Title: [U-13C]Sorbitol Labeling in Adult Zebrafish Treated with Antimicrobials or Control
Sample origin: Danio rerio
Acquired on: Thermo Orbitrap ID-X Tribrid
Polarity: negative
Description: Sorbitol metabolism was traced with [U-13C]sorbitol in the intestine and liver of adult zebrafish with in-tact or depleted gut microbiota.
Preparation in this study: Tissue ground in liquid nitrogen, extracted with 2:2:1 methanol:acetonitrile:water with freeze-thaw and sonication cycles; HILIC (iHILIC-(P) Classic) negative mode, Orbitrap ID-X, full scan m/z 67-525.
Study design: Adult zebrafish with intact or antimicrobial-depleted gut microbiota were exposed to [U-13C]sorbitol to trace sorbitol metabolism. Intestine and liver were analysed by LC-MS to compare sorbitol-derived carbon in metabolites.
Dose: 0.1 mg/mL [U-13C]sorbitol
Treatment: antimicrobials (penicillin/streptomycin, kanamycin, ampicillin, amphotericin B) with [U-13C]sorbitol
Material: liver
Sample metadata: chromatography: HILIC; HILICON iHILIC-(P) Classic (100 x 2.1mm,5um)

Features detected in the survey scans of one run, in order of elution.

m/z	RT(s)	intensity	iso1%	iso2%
311.938	807	4.3e3	-	-
160.993	807	4.3e3	-	-
660.744	807	3.6e3	-	-
410.847	807	3.4e3	-	-
184.985	808	2.3e4	-	-
78.959	808	1.8e4	-	-
256.947	808	1.2e4	16	-
562.766	808	1.1e4	-	-
222.941	808	6.7e3	-	-
132.947	808	6.2e3	-	-
354.924	808	6.0e3	-	-
294.963	808	4.7e3	-	-
428.831	808	1.1e4	-	-
466.787	808	9.9e3	-	-
311.895	808	8.0e3	-	-
149.945	808	3.5e3	-	-
564.841	808	3.3e3	-	-
156.997	809	2.8e4	-	-
274.932	809	1.0e4	-	-
290.890	809	4.9e3	-	-
121.039	809	4.0e3	-	-
159.966	809	3.9e3	-	-
182.990	810	9.6e3	-	-
348.836	810	9.2e3	-	-
490.871	810	7.8e3	-	-
114.981	810	7.4e3	-	-
273.940	810	3.9e3	-	-
103.041	810	5.9e3	-	-
180.031	810	4.6e3	-	-
330.870	810	4.5e3	-	-
214.919	810	4.3e3	-	-
386.792	810	4.0e3	-	-
149.945	810	3.4e3	-	-
194.937	811	1.4e4	-	-
310.882	811	1.1e4	-	-
256.949	811	7.5e3	-	-
201.027	811	5.6e3	-	-
174.941	811	5.4e3	-	-
214.912	811	2.4e4	-	-
73.030	811	7.0e3	-	-
